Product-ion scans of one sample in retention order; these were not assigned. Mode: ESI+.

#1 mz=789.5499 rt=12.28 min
[
789.545;100
787.583;14
786.580;27
785.553;3
730.537;5
729.522;4
679.448;5
678.428;10
677.419;19
676.460;3
675.462;4
674.466;6
618.411;3
617.396;6
565.298;5
548.382;4
547.292;3
505.272;3
362.234;3
279.088;14
235.095;6
205.086;3
]

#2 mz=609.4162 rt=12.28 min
[
609.416;100
606.462;3
606.415;3
599.463;4
479.273;3
442.247;3
437.242;3
369.207;4
]

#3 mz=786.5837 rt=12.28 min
[
786.579;100
784.562;20
733.474;8
729.525;19
678.427;17
677.421;45
675.451;10
674.463;18
672.434;7
617.407;9
603.349;6
565.296;16
548.391;8
544.321;8
518.350;7
505.281;11
421.256;8
297.097;7
279.087;26
251.090;7
236.098;6
235.095;23
]

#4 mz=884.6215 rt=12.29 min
[
884.620;100
882.649;15
881.645;9
857.860;7
825.614;14
824.596;11
777.563;6
772.532;12
772.481;7
713.475;9
453.182;10
448.230;7
392.160;7
374.161;20
351.118;7
346.167;13
337.130;6
328.156;15
300.163;12
279.087;8
153.136;7
122.091;12
]

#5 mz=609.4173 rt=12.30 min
[
609.415;100
607.712;1
607.550;1
607.419;1
607.358;1
606.422;1
444.245;1
442.240;2
441.226;3
370.213;1
369.207;3
356.885;1
285.008;1
222.117;1
179.104;1
]

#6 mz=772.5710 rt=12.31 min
[
772.568;100
715.511;7
661.453;9
596.545;6
575.424;9
519.369;12
392.280;19
391.284;90
336.224;9
335.217;15
334.218;9
312.162;8
293.170;10
207.134;9
202.221;8
194.130;6
184.079;7
179.101;9
166.096;9
165.093;9
161.060;8
138.064;11
]

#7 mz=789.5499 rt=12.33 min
[
789.551;100
787.589;5
786.586;9
731.536;3
730.529;7
729.529;18
678.427;6
677.425;12
674.462;2
618.408;3
617.404;11
565.300;3
505.278;5
297.098;7
280.092;4
279.088;26
261.076;3
251.094;2
235.098;5
233.084;2
217.087;2
207.103;7
]

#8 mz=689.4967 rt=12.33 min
[
689.496;100
687.623;2
687.518;3
687.450;3
686.523;2
686.461;4
629.470;2
580.386;16
579.390;16
579.232;3
578.374;13
577.373;21
468.348;2
467.259;5
466.242;4
465.246;17
427.270;2
409.181;3
353.126;2
314.151;3
208.101;3
197.082;4
]

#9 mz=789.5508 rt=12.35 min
[
789.550;100
787.589;5
786.583;8
731.533;3
730.531;7
729.529;13
678.429;5
677.424;11
674.457;2
618.407;3
617.403;10
565.299;3
505.280;4
297.098;7
280.092;3
279.088;25
261.077;4
251.092;4
235.097;4
233.082;3
217.087;3
207.103;5
]

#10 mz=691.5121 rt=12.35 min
[
691.512;100
689.497;29
650.213;2
581.394;2
580.389;11
579.387;13
578.372;3
577.371;4
521.303;2
505.320;1
468.267;2
467.318;1
467.265;5
465.247;3
450.259;1
449.249;4
]

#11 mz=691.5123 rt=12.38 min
[
691.511;100
689.498;32
689.154;1
635.452;3
633.432;1
581.395;2
580.388;8
579.523;2
579.386;20
578.370;4
577.372;11
524.322;2
505.318;2
468.262;5
467.261;5
466.252;2
465.241;3
450.253;2
403.253;2
393.190;2
353.116;2
184.074;1
]

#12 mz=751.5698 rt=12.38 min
[
751.568;100
749.541;7
749.503;6
748.518;4
712.388;11
711.378;15
710.387;16
709.377;21
640.411;7
469.334;8
234.165;7
168.084;6
]

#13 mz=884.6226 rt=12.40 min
[
884.626;100
826.603;4
825.605;7
824.604;13
773.497;5
772.503;8
713.481;4
712.477;8
600.349;3
501.322;2
448.236;2
445.254;3
392.173;3
375.164;6
374.161;26
357.149;3
346.162;5
330.175;2
328.156;5
302.178;7
300.164;2
284.165;3
]

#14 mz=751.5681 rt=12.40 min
[
751.572;100
749.548;7
749.509;5
711.391;5
710.391;6
709.456;5
709.378;22
693.355;3
645.451;6
515.382;6
515.291;8
470.320;4
469.320;8
241.104;5
109.099;5
]

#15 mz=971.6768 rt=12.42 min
[
971.687;100
970.172;5
912.689;9
911.662;27
859.557;7
858.554;7
799.523;11
522.417;8
434.256;9
420.200;5
419.196;7
418.188;13
400.180;17
390.189;9
382.170;10
373.191;7
372.185;13
354.175;9
344.186;6
326.177;8
304.204;7
149.053;7
]

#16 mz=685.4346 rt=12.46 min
[
685.440;45
683.625;8
683.566;14
683.490;10
577.470;10
577.372;100
466.243;11
465.245;53
459.316;8
403.245;8
353.124;13
335.110;21
239.050;9
223.067;8
195.062;8
135.122;13
]

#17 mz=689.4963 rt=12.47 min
[
689.497;100
686.436;2
680.213;2
633.431;2
580.391;3
579.386;12
578.375;14
577.372;32
559.366;2
534.396;2
533.378;2
468.260;3
467.272;2
466.251;8
465.246;19
447.243;3
445.079;2
354.128;1
353.120;4
335.108;2
223.067;2
149.055;2
]

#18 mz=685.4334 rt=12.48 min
[
685.433;23
683.598;11
683.428;9
578.379;32
577.371;100
521.311;14
465.248;58
447.235;15
439.324;14
427.255;10
353.123;16
149.061;14
125.028;15
]

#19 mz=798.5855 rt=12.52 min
[
798.588;100
796.597;6
795.596;6
742.521;2
689.492;2
688.467;3
687.467;12
686.464;18
631.404;2
575.345;3
574.332;6
463.225;2
444.201;1
417.227;1
399.239;1
377.220;2
313.090;1
295.083;2
249.068;1
184.077;3
181.057;2
178.908;2
]

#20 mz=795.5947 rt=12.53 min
[
795.598;53
793.567;25
793.509;15
792.571;41
791.563;42
742.529;18
687.464;51
686.461;100
619.401;13
574.338;41
462.207;14
417.243;14
309.173;14
281.095;27
280.088;18
279.088;34
216.075;13
186.090;13
184.080;13
181.058;15
146.112;14
146.071;13
]

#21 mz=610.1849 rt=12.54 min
[
610.182;85
418.992;16
401.986;14
400.982;27
374.087;13
357.068;31
356.071;42
355.070;100
344.977;14
301.062;13
300.065;27
299.061;75
286.009;24
285.010;54
282.052;15
281.051;39
267.997;17
266.999;60
239.096;43
221.086;39
149.045;43
147.065;24
]

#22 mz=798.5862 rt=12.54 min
[
798.584;100
796.722;2
796.595;3
795.584;3
774.542;2
753.532;2
688.459;2
687.462;8
686.524;1
686.457;21
631.413;1
630.399;1
575.332;2
574.335;5
518.273;2
500.280;1
184.072;2
]

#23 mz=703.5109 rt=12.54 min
[
703.510;100
701.964;2
701.497;2
701.420;2
701.059;2
593.397;3
592.386;15
591.384;42
480.265;2
479.261;22
461.250;6
429.099;2
350.126;2
349.109;3
304.165;2
279.197;2
]

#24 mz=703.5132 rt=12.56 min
[
703.513;100
701.534;1
648.449;2
647.454;2
593.394;3
592.390;10
591.388;32
535.318;1
520.356;1
517.306;1
481.272;1
480.266;3
479.262;11
462.264;1
461.252;2
367.137;2
]

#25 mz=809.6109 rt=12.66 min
[
809.614;100
807.562;15
807.055;7
704.513;22
703.513;52
591.385;5
589.400;5
527.349;10
325.106;6
307.078;5
263.085;5
207.070;8
187.080;7
184.073;9
130.164;12
]

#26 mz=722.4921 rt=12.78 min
[
720.491;2
686.435;29
685.432;100
666.458;4
665.455;10
664.455;39
663.450;81
608.391;5
607.385;15
553.328;5
552.333;12
551.327;25
497.270;5
496.267;23
495.264;58
440.206;6
439.203;18
383.142;4
]

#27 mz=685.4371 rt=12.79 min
[
685.432;100
496.269;1
]

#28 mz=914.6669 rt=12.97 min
[
914.667;100
912.663;58
911.642;30
857.604;52
802.541;23
800.538;31
777.569;31
746.497;32
745.494;21
351.108;54
309.096;22
]

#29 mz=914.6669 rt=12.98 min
[
914.668;100
912.658;55
858.617;26
857.628;36
857.591;14
813.634;19
807.520;14
805.522;25
805.480;20
745.505;20
723.493;17
633.384;22
476.260;24
391.280;20
351.109;41
333.091;16
309.097;14
307.117;14
305.111;23
277.110;15
263.092;20
243.106;14
]

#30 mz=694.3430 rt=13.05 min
[
691.436;6
657.833;4
657.322;21
656.323;24
655.320;56
655.120;5
654.320;52
653.319;100
639.293;10
638.354;5
638.281;11
637.296;12
597.264;5
]

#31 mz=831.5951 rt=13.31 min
[
831.597;100
776.553;3
749.549;4
721.498;3
720.480;9
719.476;12
608.359;4
607.348;4
267.080;3
]

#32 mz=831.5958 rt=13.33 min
[
831.600;100
829.577;2
828.904;2
828.612;2
775.519;2
720.477;8
719.473;9
663.417;1
608.342;3
607.344;3
551.289;1
391.272;1
285.097;1
263.105;2
]

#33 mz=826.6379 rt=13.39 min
[
826.641;23
823.606;12
720.481;12
719.547;15
719.469;100
664.042;16
607.345;23
325.091;15
307.081;28
263.094;14
]

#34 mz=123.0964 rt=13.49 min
[
123.097;46
108.075;31
107.075;100
106.065;16
103.957;46
89.048;15
]

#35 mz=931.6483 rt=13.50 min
[
931.653;100
929.690;25
928.690;55
928.592;9
873.642;18
872.636;13
871.628;22
868.684;11
819.516;10
811.617;15
759.504;18
706.007;8
501.322;9
380.181;8
324.123;12
323.160;11
323.116;81
306.106;12
305.106;43
287.093;30
277.107;16
261.107;10
]

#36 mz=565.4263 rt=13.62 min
[
565.427;100
563.417;3
563.371;7
562.386;7
311.313;3
310.318;6
309.325;4
284.296;5
283.280;3
282.281;11
205.122;5
]

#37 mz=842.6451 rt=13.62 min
[
842.651;100
840.630;20
734.476;18
733.492;43
730.515;22
621.359;23
603.350;14
571.403;17
561.333;14
480.672;27
477.325;16
386.899;22
280.099;15
279.090;31
214.100;22
110.021;23
]

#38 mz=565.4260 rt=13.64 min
[
565.424;100
563.292;5
310.314;16
283.280;5
282.279;18
281.292;6
]

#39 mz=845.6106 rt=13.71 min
[
845.620;100
843.658;8
842.653;10
786.602;10
785.597;8
734.498;5
733.490;12
731.542;3
673.469;10
621.373;3
561.343;5
305.170;4
297.099;5
280.099;8
279.089;15
251.095;3
235.097;7
234.094;2
233.084;2
218.092;3
217.088;3
207.101;5
]

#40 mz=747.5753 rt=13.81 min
[
747.568;100
745.553;30
744.578;6
743.575;9
711.377;4
710.374;11
709.372;13
636.444;5
635.449;13
634.422;8
523.322;9
373.195;7
]

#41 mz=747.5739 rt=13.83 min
[
747.569;100
745.547;8
744.569;6
743.582;3
711.392;8
710.367;5
709.374;7
637.439;4
636.555;3
636.458;14
635.450;15
633.410;7
523.319;10
521.295;4
505.306;3
]

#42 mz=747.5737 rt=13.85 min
[
747.570;100
745.714;4
745.546;20
744.583;6
723.070;7
710.380;7
709.377;16
636.545;6
636.445;14
635.447;21
634.456;4
633.419;7
524.319;6
523.321;7
392.167;4
375.289;7
168.076;6
129.112;6
]

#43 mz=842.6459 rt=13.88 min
[
842.636;30
840.628;24
787.602;19
786.590;25
785.584;31
785.517;10
734.488;15
733.486;25
674.470;11
673.460;29
591.364;8
562.340;9
318.192;8
297.099;54
280.091;19
279.088;100
261.074;34
251.090;21
235.095;21
233.085;8
207.099;12
191.072;9
]

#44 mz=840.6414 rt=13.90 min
[
785.589;29
733.553;8
733.483;16
728.492;11
673.469;21
652.467;10
651.487;15
561.335;18
539.343;14
521.352;15
417.287;10
298.100;8
297.097;35
280.093;8
279.087;100
261.073;17
251.089;8
235.097;24
233.083;18
217.089;13
207.099;16
182.190;18
]

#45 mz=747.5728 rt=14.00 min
[
747.577;100
745.560;51
744.839;5
743.586;7
711.369;13
710.389;12
709.389;32
636.453;12
635.447;21
634.432;9
633.431;30
521.304;18
477.321;9
409.179;5
302.205;8
]

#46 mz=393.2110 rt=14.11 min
[
393.207;100
391.229;5
391.192;13
391.144;5
305.154;10
226.947;5
100.023;7
]

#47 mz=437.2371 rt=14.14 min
[
437.235;100
435.219;14
434.698;5
421.210;8
419.012;6
145.134;6
]

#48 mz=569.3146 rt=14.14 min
[
569.313;100
567.451;6
567.300;18
430.907;6
337.116;5
255.148;7
226.951;7
129.990;8
]

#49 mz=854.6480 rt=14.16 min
[
854.648;100
852.715;3
851.908;4
851.732;3
788.617;4
744.528;4
743.516;11
742.525;14
685.336;5
631.405;5
630.397;5
612.381;4
569.352;3
560.362;4
226.960;5
184.072;6
122.099;4
]

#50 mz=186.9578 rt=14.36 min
[
181.029;29
179.125;10
165.021;8
164.024;19
163.942;32
163.018;100
162.036;9
148.020;6
146.016;22
145.934;13
145.007;82
144.023;16
139.017;9
138.899;8
121.008;10
118.967;6
118.942;12
104.997;9
102.996;26
101.017;7
99.970;18
98.963;7
]

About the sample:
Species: Tunicata
Acquired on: Bruker Maxis qTOF
Preparation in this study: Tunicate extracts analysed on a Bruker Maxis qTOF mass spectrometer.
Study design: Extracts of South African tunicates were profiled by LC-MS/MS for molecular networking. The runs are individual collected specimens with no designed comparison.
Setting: South Africa marine collection
Method: Bruker Maxis qTOF
Material: tunicate extract
Dataset: South African Tunicate Collection
Accession: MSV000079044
